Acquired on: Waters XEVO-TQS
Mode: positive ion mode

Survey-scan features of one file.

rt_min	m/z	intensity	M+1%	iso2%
8.37	402.433	9.4e6	-	-
8.37	460.718	8.8e6	-	-
8.37	402.559	8.8e6	-	-
8.37	306.525	8.2e6	-	-
8.37	389.074	7.2e6	-	-
8.37	114.181	7.0e6	-	-
8.37	430.284	6.9e6	-	-
8.37	350.699	6.8e6	-	-
8.37	240.986	6.6e6	-	-
8.37	430.347	6.1e6	-	-
8.37	241.364	5.5e6	-	-
8.41	91.238	1.0e7	-	-
8.41	91.301	9.2e6	-	-
8.41	402.622	7.7e6	-	-
8.41	374.329	7.6e6	-	-
8.41	113.803	6.3e6	-	-
8.41	241.049	6.2e6	-	-
8.41	268.652	5.7e6	-	-
8.41	240.860	5.3e6	-	-
8.44	348.431	1.1e7	-	-
8.44	267.706	8.0e6	-	-
8.44	348.620	5.8e6	-	-
8.44	240.923	5.7e6	-	-
8.44	460.844	5.6e6	-	-
8.47	374.581	7.1e6	-	-
8.47	240.734	6.6e6	-	-
8.47	142.228	6.6e6	-	-
8.47	328.014	5.6e6	-	-
8.47	363.554	5.4e6	-	-
8.47	350.510	4.9e6	-	-
8.51	141.976	8.6e6	-	-
8.51	141.661	8.0e6	-	-
8.51	389.515	6.1e6	-	-
8.51	331.480	5.7e6	-	-
8.51	364.625	5.5e6	-	-
8.51	240.797	5.5e6	-	-
8.54	348.494	9.4e6	-	-
8.54	374.077	8.0e6	-	-
8.54	389.011	7.2e6	-	-
8.54	374.014	7.1e6	-	-
8.54	241.427	5.9e6	-	-
8.54	346.855	5.8e6	-	-
8.54	114.307	5.4e6	-	-
8.57	348.116	1.0e7	-	-
8.57	212.248	5.9e6	-	-
8.57	488.756	5.9e6	-	-
8.57	347.422	5.8e6	-	-
8.57	373.825	5.7e6	-	-
8.57	346.981	5.5e6	-	-
8.61	327.384	1.1e7	-	-
8.61	335.324	8.7e6	-	-
8.61	347.044	6.5e6	-	-
8.61	328.203	6.1e6	-	-
8.61	430.158	5.9e6	-	-
8.64	376.157	9.3e6	-	-
8.64	335.261	8.4e6	-	-
8.64	376.220	8.1e6	-	-
8.64	376.346	7.9e6	-	-
8.64	375.968	7.7e6	68	-
8.64	376.031	7.3e6	-	-
8.64	375.779	7.2e6	-	-
8.64	376.283	7.0e6	-	-
8.64	375.905	6.9e6	-	-
8.64	350.573	6.8e6	-	-
8.64	375.842	6.6e6	-	-
8.64	241.238	6.0e6	-	-
8.64	499.153	4.9e6	-	-
8.67	498.964	6.4e6	-	-
8.67	376.094	6.0e6	-	-
8.67	327.699	6.0e6	-	-
8.67	241.175	5.6e6	-	-
8.71	327.510	9.6e6	-	-
8.71	460.844	5.6e6	-	-
8.71	328.077	5.5e6	-	-
8.71	363.554	5.0e6	-	-
8.77	142.039	9.8e6	-	-
8.77	141.472	7.1e6	-	-
8.81	142.165	9.8e6	-	-
8.81	182.628	8.2e6	-	-
8.81	363.113	8.0e6	-	-
8.81	141.598	7.4e6	-	-
8.84	365.066	6.6e6	-	-
8.84	460.970	5.5e6	-	-
8.84	461.033	5.3e6	-	-
8.87	182.817	9.0e6	-	-
8.87	461.159	4.9e6	-	-
8.87	97.037	4.8e6	-	-
8.91	182.691	8.6e6	-	-
8.91	141.913	8.2e6	-	-
8.91	409.553	5.5e6	-	-
8.91	141.409	5.4e6	-	-
8.91	500.098	4.5e6	-	-
8.94	327.447	8.4e6	-	-
8.94	328.140	5.3e6	-	-
8.94	327.825	4.6e6	-	-
8.94	364.562	4.6e6	-	-
8.97	183.195	9.0e6	-	-
8.97	328.014	5.5e6	-	-
8.97	499.153	5.1e6	-	-
9.01	365.192	6.1e6	-	-
